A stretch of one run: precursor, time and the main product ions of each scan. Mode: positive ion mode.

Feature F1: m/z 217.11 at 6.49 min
pk 101.0602 0.081
pk 111.0442 0.580
pk 115.0735 0.065
pk 129.0543 0.121
pk 129.0695 0.089
pk 155.0700 1.000
pk 170.9837 0.058
pk 173.0807 0.919

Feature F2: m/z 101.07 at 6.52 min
pk 101.0602 0.464
pk 101.0714 0.776
pk 101.0794 1.000
pk 101.1160 0.052

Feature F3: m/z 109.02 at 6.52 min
pk 109.0651 0.447
pk 109.0764 1.000
pk 109.0845 0.238
pk 109.1014 0.998

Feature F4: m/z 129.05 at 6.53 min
pk 111.0805 0.429
pk 111.1012 0.033
pk 111.1170 0.033
pk 111.9687 1.000
pk 120.0039 0.038
pk 129.0527 0.071

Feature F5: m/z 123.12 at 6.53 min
pk 100.0247 0.082
pk 123.1169 1.000

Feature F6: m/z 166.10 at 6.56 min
pk 124.0870 1.000
pk 125.0709 0.070
pk 138.0808 0.020
pk 142.9671 0.158
pk 142.9775 0.030
pk 148.1119 0.138
pk 166.0974 0.437

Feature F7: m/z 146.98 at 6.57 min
pk 105.9540 0.148
pk 123.9644 1.000
pk 124.0149 0.122
pk 146.9804 0.034

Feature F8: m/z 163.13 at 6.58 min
pk 105.0338 0.250
pk 107.0704 0.025
pk 107.0854 0.033
pk 116.9664 0.247
pk 117.0699 0.076
pk 121.0642 0.027
pk 132.0806 0.039
pk 135.0807 0.024
pk 139.9821 1.000
pk 145.0651 0.180

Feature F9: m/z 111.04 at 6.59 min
pk 102.9567 0.646
pk 106.0152 1.000

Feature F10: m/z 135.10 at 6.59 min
pk 105.0704 0.074
pk 107.0493 0.280
pk 107.0859 1.000
pk 133.0291 0.083

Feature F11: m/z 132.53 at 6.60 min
pk 100.5103 0.811
pk 105.0700 0.273
pk 109.5154 0.097
pk 117.9597 1.000
pk 118.9673 0.256

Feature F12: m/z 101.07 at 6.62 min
pk 101.0604 0.577
pk 101.0714 0.840
pk 101.0794 1.000

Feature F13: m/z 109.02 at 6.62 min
pk 109.0653 0.549
pk 109.0763 1.000
pk 109.0846 0.191
pk 109.1014 0.876

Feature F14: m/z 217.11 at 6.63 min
pk 101.0601 0.091
pk 106.9658 0.051
pk 111.0443 0.502
pk 129.0547 0.095
pk 129.0699 0.208
pk 134.9543 0.048
pk 155.0702 0.916
pk 173.0806 1.000
pk 198.9174 0.047
pk 199.0972 0.077

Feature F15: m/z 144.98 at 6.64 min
pk 103.9559 0.152
pk 121.9663 1.000
pk 122.0193 0.111
pk 144.9821 0.038

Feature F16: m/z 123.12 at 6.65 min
pk 123.0442 0.289
pk 123.0805 0.651
pk 123.0918 0.818
pk 123.1170 1.000

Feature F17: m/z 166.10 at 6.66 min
pk 115.9643 0.053
pk 124.0870 1.000
pk 125.0708 0.112
pk 142.9672 0.195
pk 142.9775 0.033
pk 148.1116 0.141
pk 166.0973 0.468

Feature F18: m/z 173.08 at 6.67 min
pk 105.0322 0.035
pk 122.0195 0.142
pk 131.9298 0.738
pk 132.0032 0.062
pk 149.9402 0.854
pk 150.0143 0.241
pk 173.0784 1.000

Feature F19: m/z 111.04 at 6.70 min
pk 102.9567 1.000

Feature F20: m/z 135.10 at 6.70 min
pk 105.0704 0.100
pk 107.0494 0.264
pk 107.0858 1.000
pk 117.0919 0.062

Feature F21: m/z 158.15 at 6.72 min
pk 102.0920 0.226
pk 158.1538 1.000

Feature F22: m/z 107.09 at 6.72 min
pk 105.0702 1.000

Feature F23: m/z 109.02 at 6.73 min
pk 109.0653 0.427
pk 109.0763 0.923
pk 109.1015 1.000

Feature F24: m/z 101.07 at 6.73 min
pk 101.0604 0.450
pk 101.0714 1.000
pk 101.0794 0.825
pk 101.1157 0.057

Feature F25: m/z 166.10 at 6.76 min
pk 115.9641 0.061
pk 124.0870 1.000
pk 125.0709 0.090
pk 142.9672 0.101
pk 148.1122 0.147
pk 166.0975 0.490

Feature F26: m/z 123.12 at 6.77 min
pk 123.0444 0.072
pk 123.0806 0.668
pk 123.0917 0.949
pk 123.1169 1.000

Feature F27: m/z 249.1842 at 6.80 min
pk 133.1006 0.061
pk 150.0677 0.104
pk 161.0957 1.000
pk 193.1220 0.135
pk 249.1844 0.292

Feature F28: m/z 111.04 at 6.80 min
pk 102.9565 1.000

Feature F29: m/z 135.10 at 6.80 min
pk 105.0701 0.074
pk 107.0495 0.233
pk 107.0856 1.000
pk 118.9323 0.051

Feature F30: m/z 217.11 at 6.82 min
pk 111.0444 0.458
pk 118.0291 0.062
pk 129.0547 0.068
pk 129.0699 0.173
pk 147.0799 0.047
pk 155.0702 0.868
pk 170.9501 0.048
pk 173.0808 1.000

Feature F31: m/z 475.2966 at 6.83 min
pk 251.0463 0.434
pk 307.1089 1.000
pk 363.1715 0.836

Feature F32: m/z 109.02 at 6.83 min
pk 106.9341 1.000

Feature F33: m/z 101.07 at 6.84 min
pk 101.0606 0.393
pk 101.0713 1.000
pk 101.0794 0.817

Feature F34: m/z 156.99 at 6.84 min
pk 111.0806 0.069
pk 115.9643 1.000
pk 121.1015 0.021
pk 133.9749 0.179
pk 139.1116 0.081

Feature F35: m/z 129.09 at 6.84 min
pk 101.0598 0.070
pk 111.0809 0.441
pk 111.1170 0.084
pk 111.9686 1.000
pk 129.0911 0.227

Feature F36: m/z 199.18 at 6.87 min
pk 100.0762 0.498
pk 111.1171 0.857
pk 158.1541 0.101
pk 181.1576 0.053
pk 199.1805 1.000

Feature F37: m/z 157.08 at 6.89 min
pk 111.0803 0.022
pk 111.1168 0.022
pk 115.9643 0.646
pk 116.9722 0.013
pk 121.1009 0.015
pk 133.9749 0.118
pk 139.0755 0.026
pk 139.1116 0.051
pk 157.0835 1.000

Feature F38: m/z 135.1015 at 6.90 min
pk 105.0704 0.078
pk 107.0493 0.219
pk 107.0858 1.000
pk 109.0647 0.047

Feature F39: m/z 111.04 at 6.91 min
pk 102.9567 1.000
pk 106.0151 0.225

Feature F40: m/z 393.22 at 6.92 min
pk 149.0233 0.288
pk 150.0266 0.231
pk 151.0284 0.118
pk 307.1342 0.104
pk 309.1506 0.285
pk 311.1656 0.156
pk 325.1454 0.021
pk 327.1610 0.288
pk 329.1767 1.000
pk 347.1871 0.555
pk 365.1969 0.043

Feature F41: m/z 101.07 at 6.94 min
pk 101.0606 0.368
pk 101.0714 1.000
pk 101.0794 0.619
pk 101.5170 0.030

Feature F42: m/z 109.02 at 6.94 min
pk 109.0652 0.321
pk 109.0763 1.000
pk 109.0843 0.130
pk 109.1015 0.765

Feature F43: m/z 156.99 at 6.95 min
pk 111.0810 0.038
pk 115.9643 1.000
pk 121.1014 0.037
pk 129.0705 0.035
pk 133.9749 0.172
pk 139.1115 0.062

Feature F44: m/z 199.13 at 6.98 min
pk 100.0760 0.400
pk 111.1171 0.814
pk 158.1536 0.091
pk 181.0875 0.044
pk 181.1593 0.048
pk 199.1304 1.000

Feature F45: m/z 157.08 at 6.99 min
pk 111.0804 0.023
pk 115.9644 0.845
pk 133.9747 0.176
pk 139.0750 0.025
pk 139.1118 0.065
pk 157.0835 1.000

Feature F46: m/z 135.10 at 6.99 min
pk 107.0494 0.207
pk 107.0858 1.000
pk 109.0650 0.052
pk 131.9738 0.055

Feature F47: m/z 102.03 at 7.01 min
pk 102.0664 0.024
pk 102.0917 0.854
pk 102.1281 1.000

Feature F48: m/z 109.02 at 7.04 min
pk 109.0650 0.438
pk 109.0763 1.000
pk 109.1015 0.708

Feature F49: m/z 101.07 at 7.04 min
pk 101.0607 0.478
pk 101.0714 1.000
pk 101.0795 0.768

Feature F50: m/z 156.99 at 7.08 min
pk 115.9643 1.000
pk 133.9748 0.192
pk 139.1119 0.046

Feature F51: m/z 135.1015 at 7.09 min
pk 107.0494 0.222
pk 107.0860 1.000
pk 117.0906 0.060

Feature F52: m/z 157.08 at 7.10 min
pk 115.9644 0.903
pk 121.1015 0.025
pk 133.9746 0.179
pk 139.1120 0.028
pk 157.0836 1.000

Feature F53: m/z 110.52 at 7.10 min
pk 102.9568 1.000
pk 107.9507 0.256
pk 108.9586 0.248

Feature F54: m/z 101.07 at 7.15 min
pk 101.0605 0.414
pk 101.0714 1.000
pk 101.0795 0.831

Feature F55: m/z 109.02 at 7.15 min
pk 108.2813 0.028
pk 109.0652 0.335
pk 109.0764 1.000
pk 109.1015 0.577

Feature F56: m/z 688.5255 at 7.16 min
pk 107.0856 0.052
pk 109.1016 0.202
pk 111.1175 0.050
pk 121.1013 0.288
pk 123.1166 0.081
pk 135.1168 0.307
pk 149.1327 0.060
pk 163.1469 0.051
pk 233.2281 0.043
pk 237.1505 0.039
pk 252.2684 0.059
pk 265.2513 0.066
pk 266.2841 0.176
pk 279.2690 0.075
pk 299.2572 0.066
pk 311.2589 0.055
pk 325.2735 1.000
pk 339.2886 0.679
pk 350.2445 0.157
pk 364.2610 0.303
pk 636.5043 0.054
pk 686.7571 0.043

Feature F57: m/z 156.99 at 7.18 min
pk 115.9643 1.000
pk 116.9719 0.022
pk 133.9745 0.159
pk 139.1115 0.041

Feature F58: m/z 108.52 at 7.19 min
pk 108.0812 1.000

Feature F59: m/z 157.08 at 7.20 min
pk 115.9643 1.000
pk 133.9748 0.194
pk 139.1118 0.069
pk 157.0836 0.931

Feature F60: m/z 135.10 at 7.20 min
pk 107.0494 0.262
pk 107.0859 1.000
pk 109.0659 0.056

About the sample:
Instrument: qExactive
Method: C18 reversed phase, positive mode, QExactive, data-dependent MS/MS
Run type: blank
Title: Fermentation Festival Samples GNPS
